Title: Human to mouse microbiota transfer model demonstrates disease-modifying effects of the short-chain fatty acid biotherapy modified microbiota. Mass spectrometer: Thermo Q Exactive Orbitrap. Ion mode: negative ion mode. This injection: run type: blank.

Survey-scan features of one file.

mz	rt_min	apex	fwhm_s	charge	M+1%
161.0455	1.87	6.8e4	15	-	-
250.1445	1.87	5.8e4	6	-	-
143.0348	1.90	7.1e4	13	-	-
145.9834	1.90	6.5e4	12	-	-
288.8858	1.90	5.6e4	6	-	-
100.9886	1.91	4.1e4	6	-	-
91.0218	1.93	7.8e4	19	-	-
165.0189	1.93	5.0e4	6	-	-
286.8901	1.94	8.6e4	44	-	-
111.0561	1.94	6.3e4	6	-	-
142.9169	1.98	7.0e4	19	-	-
185.9631	1.98	5.6e4	5	-	-
117.9285	1.99	5.4e4	7	-	-
269.2483	1.99	5.4e4	5	-	-
356.9035	2.01	9.1e4	37	-	-
714.4752	2.04	6.6e4	9	-	-
290.0291	2.04	6.4e4	10	-	-
226.1081	2.04	6.2e4	28	-	-
410.8238	2.04	6.1e4	6	-	-
156.8946	2.04	5.5e4	7	-	-
114.0558	2.05	8.1e4	83	-	-
297.2431	2.05	7.6e4	37	-	-
128.0351	2.05	7.4e4	68	-	-
569.2628	2.05	4.5e4	8	-	-
562.7977	2.08	8.2e4	14	-	-
432.8139	2.08	6.6e4	7	-	-
156.0665	2.08	4.0e4	6	-	-
107.0361	2.10	1.7e5	9	-	-
134.8650	2.10	7.3e4	30	-	-
440.8856	2.10	7.3e4	49	-	-
88.0402	2.11	4.6e4	8	-	-
159.0666	2.11	3.8e4	6	-	-
269.2483	2.13	6.4e4	11	-	-
143.0345	2.13	5.9e4	5	-	-
490.3055	2.15	8.2e4	81	-	-
292.1915	2.15	7.2e4	31	-	-
309.1718	2.15	4.9e4	10	-	-
132.0565	2.18	1.2e5	9	-	-
99.0198	2.18	7.1e4	22	-	-
111.0197	2.18	5.2e4	8	-	-
451.3605	2.19	6.1e4	8	-	-
290.0291	2.21	6.2e4	20	-	-
164.0350	2.22	8.8e4	30	-	-
715.4704	2.22	6.8e4	15	-	-
269.0450	2.22	6.7e4	21	-	-
180.9578	2.24	6.3e4	12	-	-
367.8814	2.25	8.4e4	6	-	-
532.2569	2.25	6.4e4	10	-	-
129.0918	2.27	7.1e4	12	-	-
419.8729	2.29	7.0e4	7	-	-
150.0016	2.29	6.6e4	15	-	-
117.0191	2.29	5.9e4	30	-	-
237.1117	2.29	5.7e4	25	-	-
160.8925	2.30	7.5e4	20	-	-
410.8247	2.30	6.6e4	17	-	-
115.0398	2.32	7.3e4	19	-	-
165.0191	2.32	6.0e4	19	-	-
432.8138	2.33	5.2e4	6	-	-
352.8630	2.35	1.2e5	36	-	-
154.0506	2.36	6.6e4	8	-	-
225.1717	2.36	5.6e4	5	-	-
167.9315	2.38	8.1e4	74	-	-
91.0219	2.38	6.2e4	9	-	-
95.9799	2.38	5.7e4	18	-	-
142.9170	2.39	6.8e4	20	-	-
355.8727	2.39	6.7e4	7	-	-
88.0401	2.42	6.5e4	15	-	-
214.8324	2.42	5.9e4	5	-	-
238.9125	2.42	5.2e4	23	-	-
85.9993	2.42	4.5e4	14	-	-
95.9854	2.44	6.5e4	36	-	-
130.9309	2.44	6.4e4	7	-	-
139.0067	2.44	5.6e4	11	-	-
165.0555	2.44	5.3e4	5	-	-
222.1578	2.46	1.1e5	50	-	-
113.0242	2.46	5.8e4	5	-	-
226.1080	2.46	5.1e4	11	-	-
516.7923	2.46	4.8e4	7	-	-
367.8812	2.47	7.9e4	35	-	-
101.0241	2.47	7.1e4	99	-	-
129.0918	2.47	6.8e4	14	-	-
87.0085	2.47	4.0e4	9	-	-
273.9166	2.49	8.6e4	35	-	-
381.2023	2.49	8.0e4	33	-	-
248.9728	2.49	6.9e4	29	-	-
309.1716	2.49	5.0e4	6	-	-
92.0252	2.49	4.9e4	12	-	-
100.9881	2.49	3.3e4	7	-	-
419.8722	2.50	1.1e5	13	-	-
91.0299	2.50	7.1e4	13	-	-
111.0561	2.50	6.0e4	7	-	-
344.8767	2.53	1.0e5	44	-	-
189.9425	2.53	6.9e4	16	-	-
214.8322	2.53	6.5e4	5	-	-
269.2485	2.53	5.9e4	14	-	-
159.8936	2.53	5.5e4	19	-	-
156.8944	2.53	5.4e4	7	-	-
145.9834	2.56	7.8e4	62	-	-
355.8719	2.56	6.8e4	6	-	-
102.0558	2.59	5.2e4	23	-	-
